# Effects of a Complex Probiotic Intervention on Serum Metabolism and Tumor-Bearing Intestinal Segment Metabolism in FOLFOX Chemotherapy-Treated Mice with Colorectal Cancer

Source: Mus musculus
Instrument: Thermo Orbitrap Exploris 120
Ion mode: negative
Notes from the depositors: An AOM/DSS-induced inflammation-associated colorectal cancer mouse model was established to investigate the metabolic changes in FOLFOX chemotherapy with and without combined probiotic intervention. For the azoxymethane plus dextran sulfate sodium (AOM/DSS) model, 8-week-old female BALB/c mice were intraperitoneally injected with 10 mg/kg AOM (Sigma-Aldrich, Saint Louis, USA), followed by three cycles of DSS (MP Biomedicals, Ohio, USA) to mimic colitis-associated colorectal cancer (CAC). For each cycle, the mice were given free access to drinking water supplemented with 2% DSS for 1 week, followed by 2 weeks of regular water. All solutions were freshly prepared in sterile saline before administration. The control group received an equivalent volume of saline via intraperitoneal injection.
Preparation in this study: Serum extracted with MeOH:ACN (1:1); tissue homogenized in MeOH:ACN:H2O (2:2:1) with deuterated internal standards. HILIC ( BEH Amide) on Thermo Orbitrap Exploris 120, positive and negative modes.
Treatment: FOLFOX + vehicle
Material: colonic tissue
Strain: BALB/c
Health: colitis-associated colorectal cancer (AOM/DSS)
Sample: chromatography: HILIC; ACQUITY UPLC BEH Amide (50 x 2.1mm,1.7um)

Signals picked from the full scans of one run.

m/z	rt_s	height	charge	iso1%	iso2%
330.012	53	2.0e5	-	-	-
340.069	53	2.0e5	-	-	-
253.991	53	1.7e5	-	-	-
202.025	53	1.6e5	-	-	-
272.025	53	1.5e5	-	-	-
257.077	54	1.7e6	1	12	-
195.065	54	1.2e6	-	-	-
320.072	54	6.9e5	-	-	-
149.027	54	6.3e5	-	-	-
353.232	54	4.5e5	-	-	-
391.284	54	4.1e5	-	-	-
321.081	54	3.3e5	-	-	-
765.504	54	1.5e5	-	-	-
152.082	54	1.7e6	-	-	-
258.024	54	1.6e6	1	13	-
376.305	54	1.5e6	-	-	-
254.031	54	1.2e6	-	-	-
204.066	54	4.2e5	-	-	-
291.071	54	3.5e5	-	-	-
86.024	54	3.2e5	-	-	-
323.087	54	2.6e5	-	-	-
191.013	54	2.6e5	-	-	-
96.009	54	1.7e5	-	-	-
147.066	54	1.6e5	-	-	-
323.043	54	1.6e5	-	-	-
137.024	54	1.5e5	-	-	-
575.267	55	1.3e6	1	41	-
574.284	55	1.2e6	-	-	-
557.258	55	8.4e5	1	30	-
309.081	55	8.3e5	-	-	-
308.097	55	6.1e5	-	-	-
446.238	55	5.9e5	-	-	-
579.240	55	2.6e5	-	-	-
468.220	55	1.8e5	-	-	-
114.056	55	1.4e5	-	-	-
595.212	55	1.4e5	-	-	-
83.025	56	7.3e5	-	-	-
271.074	56	4.8e5	-	-	-
281.088	56	2.8e5	-	-	-
402.006	56	2.5e5	-	-	-
197.012	56	2.4e5	-	-	-
465.245	56	2.1e5	-	-	-
349.057	56	1.5e5	-	-	-
451.009	56	1.4e5	-	-	-
275.051	56	1.4e6	1	13	-
369.006	56	5.5e5	-	-	-
673.281	56	2.4e5	-	-	-
156.066	56	2.0e5	-	-	-
212.017	56	1.8e5	-	-	-
414.165	56	1.6e5	-	-	-
568.248	56	1.5e5	-	-	-
155.001	57	1.1e6	-	-	-
272.038	57	4.5e5	-	-	-
97.040	57	3.1e5	-	-	-
288.011	57	2.1e5	-	-	-
351.056	57	1.5e5	-	-	-
762.580	57	1.5e5	-	-	-
130.058	57	1.5e5	-	-	-
143.991	58	3.7e5	-	-	-
386.032	58	3.5e5	-	-	-
263.076	58	3.0e5	-	-	-
196.985	58	2.8e5	-	-	-
235.973	58	2.0e5	-	-	-
201.996	58	1.9e5	-	-	-
308.985	58	1.9e5	-	-	-
565.277	58	1.8e5	-	-	-
159.965	58	1.5e5	-	-	-
113.024	58	1.6e6	-	-	-
201.025	58	1.0e6	-	-	-
217.002	58	9.5e5	-	-	-
84.009	58	5.3e5	-	-	-
323.061	58	5.2e5	-	-	-
340.088	58	4.4e5	-	-	-
255.011	58	4.2e5	-	-	-
384.980	58	2.8e5	-	-	-
376.087	58	2.5e5	-	-	-
265.066	58	2.4e5	-	-	-
114.936	58	2.2e5	-	-	-
183.986	58	2.0e5	-	-	-
270.985	58	1.9e5	-	-	-
307.083	58	1.7e5	-	-	-
203.022	58	1.7e5	-	-	-
119.016	58	1.5e5	-	-	-
290.986	58	1.4e5	-	-	-
131.034	59	1.2e6	-	-	-
202.071	59	8.4e5	-	-	-
413.055	59	4.6e5	-	-	-
181.011	59	3.8e5	-	-	-
159.029	59	3.1e5	-	-	-
212.040	59	3.1e5	-	-	-
366.132	59	3.0e5	-	-	-
199.959	59	2.0e5	-	-	-
257.986	59	1.8e5	-	-	-
262.092	59	1.8e5	-	-	-
211.021	59	1.5e5	-	-	-
156.990	60	1.6e6	-	-	-
146.965	60	1.1e6	-	-	-
514.323	60	9.0e5	1	25	-
162.939	60	3.5e5	-	-	-
144.030	60	3.4e5	-	-	-
114.019	60	3.3e5	-	-	-
761.579	60	3.2e5	-	-	-
194.990	60	1.5e5	-	-	-
146.024	60	2.0e5	-	-	-
209.045	60	1.9e5	-	-	-
119.034	60	1.8e5	-	-	-
225.076	61	3.5e5	-	-	-
117.928	61	2.6e5	-	-	-
248.034	61	1.5e5	-	-	-
165.055	62	5.3e5	-	-	-
209.066	62	1.4e6	-	-	-
238.048	62	3.3e5	-	-	-
311.222	62	3.2e5	-	-	-
469.224	62	2.7e5	-	-	-
132.946	62	2.3e5	-	-	-
135.920	63	6.7e5	-	-	-
303.137	63	6.3e5	-	-	-
168.033	63	6.1e5	-	-	-
487.304	63	5.8e5	1	27	30
116.972	63	5.7e5	-	-	-
209.948	63	3.3e5	-	-	-
118.969	63	2.4e5	-	-	-
137.917	63	2.3e5	-	-	-
342.076	63	1.6e5	-	-	-
210.016	63	1.4e5	-	-	-
136.891	64	1.6e6	-	-	-
119.946	64	1.4e6	-	-	-
236.092	64	6.5e5	-	-	-
135.894	64	6.2e5	-	-	-
134.047	64	5.1e5	-	-	-
121.943	64	4.5e5	-	-	-
340.079	64	4.3e5	-	-	-
132.900	64	3.2e5	-	-	-
224.067	64	2.9e5	-	-	-
226.976	64	2.8e5	-	-	-
339.113	64	2.1e5	-	-	-
170.023	64	1.8e5	-	-	-
872.582	64	1.5e5	-	-	-
211.108	64	1.5e5	-	-	-
242.015	64	1.5e5	-	-	-
792.528	64	1.1e6	1	63	-
822.568	64	5.3e5	1	48	28
790.539	64	5.3e5	1	44	-
321.094	64	3.8e5	-	-	-
245.006	64	3.5e5	-	-	-
314.064	64	3.3e5	-	-	-
244.022	64	3.1e5	-	-	-
112.896	64	3.1e5	-	-	-
883.531	64	2.6e5	-	-	-
780.564	64	2.6e5	-	-	-
840.529	64	2.4e5	1	54	-
182.929	64	2.3e5	-	-	-
409.090	64	2.3e5	-	-	-
296.101	64	2.2e5	-	-	-
218.025	64	2.0e5	-	-	-
123.901	64	2.0e5	-	-	-
776.556	64	1.8e5	-	-	-
852.501	64	1.7e5	-	-	-
387.193	64	1.5e5	-	-	-
868.473	64	1.4e5	-	-	-
768.528	65	1.2e6	1	41	36
816.529	65	9.3e5	1	48	-
820.560	65	9.2e5	-	-	-
844.560	65	9.0e5	1	66	48
367.044	65	6.7e5	-	-	-
818.541	65	6.5e5	-	-	-
737.534	65	6.3e5	1	30	21
842.544	65	3.1e5	1	85	-
144.869	65	2.3e5	-	-	-
775.545	65	1.7e5	-	-	-
238.059	65	1.7e5	-	-	-
370.230	65	1.6e5	-	-	-
427.261	65	1.4e5	-	-	-
155.910	65	1.4e5	-	-	-
303.082	66	1.9e5	-	-	-
164.839	66	1.4e5	-	-	-
200.056	66	8.4e5	-	-	-
328.077	66	2.9e5	-	-	-
152.035	66	2.7e5	-	-	-
301.981	66	2.0e5	-	-	-
146.866	66	1.9e5	-	-	-
523.107	66	1.8e5	-	-	-
1051.014	67	5.0e5	-	-	-
281.014	67	4.4e5	-	-	-
197.972	67	3.6e5	-	-	-
872.007	67	3.1e5	-	-	-
982.673	67	2.5e5	-	-	-
356.981	67	2.2e5	-	-	-
1061.019	67	2.2e5	-	-	-
998.014	67	1.5e5	-	-	-
941.013	67	1.5e5	-	-	-
838.003	68	9.2e5	1	46	54
140.975	68	7.8e5	-	-	-
195.975	68	7.0e5	-	-	-
193.978	68	5.7e5	-	-	-
693.999	68	5.2e5	-	-	-
836.672	68	5.0e5	3	109	-
695.996	68	4.4e5	-	-	-
873.339	68	3.1e5	-	-	-
693.333	68	3.1e5	-	-	-
